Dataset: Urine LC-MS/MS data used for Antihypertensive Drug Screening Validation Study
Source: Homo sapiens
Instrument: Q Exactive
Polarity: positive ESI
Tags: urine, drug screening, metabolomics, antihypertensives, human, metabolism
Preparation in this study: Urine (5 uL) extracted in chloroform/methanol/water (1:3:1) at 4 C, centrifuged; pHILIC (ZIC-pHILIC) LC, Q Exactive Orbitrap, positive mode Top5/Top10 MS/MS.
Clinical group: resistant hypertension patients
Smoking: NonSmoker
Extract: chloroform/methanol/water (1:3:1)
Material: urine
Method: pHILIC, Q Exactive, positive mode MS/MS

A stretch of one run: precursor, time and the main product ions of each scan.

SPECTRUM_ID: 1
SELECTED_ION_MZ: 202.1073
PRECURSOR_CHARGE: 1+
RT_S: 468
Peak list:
55.0184:24
69.0335:8
69.0700:7
79.0545:8
94.0650:45
95.0732:24
96.0809:41
97.0648:81
123.0677:93
124.0761:80
125.0599:28
126.0273:8
138.0910:9
142.0864:100
143.0700:12
156.1020:25
184.0968:20
185.0646:15

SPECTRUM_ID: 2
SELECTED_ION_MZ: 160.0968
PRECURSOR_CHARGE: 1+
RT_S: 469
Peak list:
55.0543:6
56.0499:8
68.0497:18
70.0650:11
72.0810:1
82.0652:1
83.0492:2
86.0596:2
96.0808:16
98.0601:1
100.0754:100
101.0598:3
114.0910:7
114.1281:3
142.0864:65
160.0967:13

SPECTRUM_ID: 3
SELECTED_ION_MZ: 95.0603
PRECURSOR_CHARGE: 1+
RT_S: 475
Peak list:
53.9978:89
54.0343:64
67.0294:3
68.0497:23
95.0601:100

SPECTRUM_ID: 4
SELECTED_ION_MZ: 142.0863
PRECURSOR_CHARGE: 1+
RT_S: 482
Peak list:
55.0547:1
56.0498:6
68.0498:78
70.0649:2
79.1078:1
82.0653:3
86.0604:1
96.0810:65
100.0755:40
114.0542:2
124.0762:1
142.0866:100

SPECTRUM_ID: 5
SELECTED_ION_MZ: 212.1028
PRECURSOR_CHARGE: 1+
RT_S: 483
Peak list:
56.0499:7
58.0656:18
68.0496:5
72.0806:13
81.0447:3
83.0600:22
88.0753:4
90.0911:8
95.0601:2
96.0684:10
97.0757:5
109.0763:26
123.0106:11
124.0867:100
166.0970:21
168.0679:5
170.0925:20
194.0932:7

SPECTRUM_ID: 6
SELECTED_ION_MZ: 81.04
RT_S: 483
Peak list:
53.9977:32
54.0343:100

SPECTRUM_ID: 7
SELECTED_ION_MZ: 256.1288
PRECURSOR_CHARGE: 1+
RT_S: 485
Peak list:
56.0498:12
67.0545:4
82.0646:7
84.0811:100
85.0286:43
95.0127:9
97.0395:8
110.0609:2
125.0706:3
151.0870:63
165.1393:7
168.1133:41
193.1325:12
197.0452:4
210.1236:28
214.1172:10
238.1170:9
239.1363:22

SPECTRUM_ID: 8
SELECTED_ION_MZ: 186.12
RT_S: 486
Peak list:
56.0498:1
62.9294:99
79.0545:1
80.0498:1
80.9397:1
82.0653:8
90.8857:1
96.0810:1
100.0755:2
103.9555:6
108.0816:1
109.0645:1
121.9666:100
125.1078:5
126.0917:2
128.0712:13
140.1178:8
144.9828:33

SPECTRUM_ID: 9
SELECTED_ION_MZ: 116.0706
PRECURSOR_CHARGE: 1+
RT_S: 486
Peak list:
55.0180:31
55.0544:19
56.0498:1
59.9905:1
60.9079:1
67.9433:1
69.0335:9
70.0651:32
72.0447:14
98.0602:100
116.0711:95

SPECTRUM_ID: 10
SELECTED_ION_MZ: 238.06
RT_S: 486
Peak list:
64.9275:50
88.0395:4
93.0574:4
117.0547:2
118.0520:2
151.0326:26
173.8678:7
191.8784:100
196.8852:1
201.8753:1
214.8948:56

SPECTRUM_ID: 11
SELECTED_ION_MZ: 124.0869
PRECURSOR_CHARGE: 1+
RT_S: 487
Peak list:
68.0497:3
80.0492:5
83.0600:12
96.0443:36
124.0868:100

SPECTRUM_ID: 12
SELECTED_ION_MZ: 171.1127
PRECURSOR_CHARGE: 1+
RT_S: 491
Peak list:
55.0547:1
56.0498:3
57.0575:11
68.0496:3
72.0447:6
81.0448:12
84.0811:7
89.0707:3
95.0603:11
96.0685:54
97.0757:24
98.0960:1
108.0804:7
110.0838:1
125.0707:68
125.1077:100
126.0916:1
171.1135:75
